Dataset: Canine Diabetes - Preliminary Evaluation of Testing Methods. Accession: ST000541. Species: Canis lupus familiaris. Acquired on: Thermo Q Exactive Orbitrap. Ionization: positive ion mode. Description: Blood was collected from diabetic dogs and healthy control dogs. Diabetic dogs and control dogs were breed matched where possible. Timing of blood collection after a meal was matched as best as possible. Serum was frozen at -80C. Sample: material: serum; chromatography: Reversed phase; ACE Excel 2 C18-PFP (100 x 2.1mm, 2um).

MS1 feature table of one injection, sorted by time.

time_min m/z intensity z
11.19 155.1063 2.3e5 1
11.20 89.5066 9.5e5 -
11.20 82.0220 5.2e5 -
11.20 91.5044 4.1e5 -
11.20 95.0438 2.6e5 -
11.20 89.0081 2.4e5 -
11.21 82.5371 2.6e5 -
11.21 90.5067 1.0e6 -
11.21 79.0178 1.8e5 -
11.22 89.0080 2.4e5 -
11.22 89.5066 9.9e5 -
11.23 83.5168 1.8e5 -
11.23 82.0220 4.9e5 -
11.24 91.5044 4.6e5 -
11.24 70.0124 6.2e5 -
11.25 266.1508 1.9e5 -
11.25 89.5066 1.1e6 -
11.25 91.5044 4.5e5 -
11.25 215.1636 4.0e5 1
11.26 197.1531 1.8e5 -
11.26 89.5066 1.0e6 -
11.26 83.5168 2.0e5 -
11.28 82.0221 4.6e5 -
11.28 89.0080 2.5e5 -
11.28 82.5371 2.7e5 -
11.29 134.0445 4.1e5 -
11.29 79.0178 1.7e5 -
11.30 268.1875 4.2e5 1
11.30 90.5067 1.1e6 -
11.30 89.5066 9.8e5 -
11.30 70.0124 6.1e5 -
11.30 89.0080 2.5e5 -
11.30 174.6012 3.9e5 2
11.30 102.0606 2.8e5 -
11.31 82.0220 4.6e5 -
11.32 158.1536 1.3e6 1
11.32 229.1986 1.4e6 -
11.32 89.5066 1.0e6 -
11.32 88.0756 2.5e5 -
11.32 83.5168 1.7e5 -
11.33 82.0221 5.0e5 -
11.33 95.0438 2.4e5 -
11.34 211.1687 2.3e5 -
11.34 102.0062 2.5e5 -
11.34 89.0081 2.4e5 -
11.35 83.5168 1.7e5 -
11.35 90.5067 1.1e6 -
11.35 225.1955 3.3e5 1
11.36 82.5371 2.4e5 -
11.36 89.5066 9.1e5 -
11.37 102.0610 2.6e5 -
11.38 331.2470 2.4e5 1
11.38 82.0221 4.9e5 -
11.39 261.1378 7.7e5 1
11.39 229.1218 3.2e5 1
11.40 273.2528 2.9e5 1
11.41 172.0456 2.7e5 -
11.41 144.0482 2.0e5 -
11.41 193.5725 1.9e5 -
11.41 103.0539 2.5e5 -
11.41 145.5299 2.5e5 -
11.41 330.0750 1.9e5 1
11.42 143.5465 1.4e6 -
11.42 164.0599 8.3e5 2
11.42 154.0334 6.5e5 2
11.42 229.0489 4.7e5 2
11.42 310.1014 2.7e5 1
11.42 149.0593 2.6e5 -
11.42 207.0539 2.5e5 2
11.42 386.1375 2.4e5 -
11.42 167.5374 2.2e5 -
11.42 174.0437 2.0e5 -
11.42 569.2158 1.9e5 1
11.42 345.1107 1.8e5 -
11.42 156.0708 1.8e5 2
11.42 186.0545 6.0e5 2
11.42 173.0460 4.7e5 2
11.42 249.5620 3.5e5 2
11.42 151.5326 3.2e5 2
11.42 376.2009 2.8e5 1
11.42 152.5328 2.8e5 2
11.42 131.0490 2.1e5 -
11.42 257.0798 1.8e5 -
11.43 89.5066 7.6e5 -
11.43 171.1375 2.2e5 -
11.43 248.5544 3.0e5 -
11.44 301.0743 3.7e5 1
11.44 79.0177 1.8e5 -
11.45 231.0758 8.9e5 1
11.45 172.0382 6.9e5 2
11.45 328.0593 5.0e5 -
11.45 268.0595 4.5e5 2
11.45 173.5388 3.8e5 -
11.45 146.0597 3.3e5 -
11.45 132.0804 2.8e5 -
11.45 173.0360 2.5e5 -
11.45 336.1908 2.1e5 1
11.45 246.0649 2.0e5 2
11.45 187.0862 2.0e5 -
11.45 151.5440 1.9e5 2
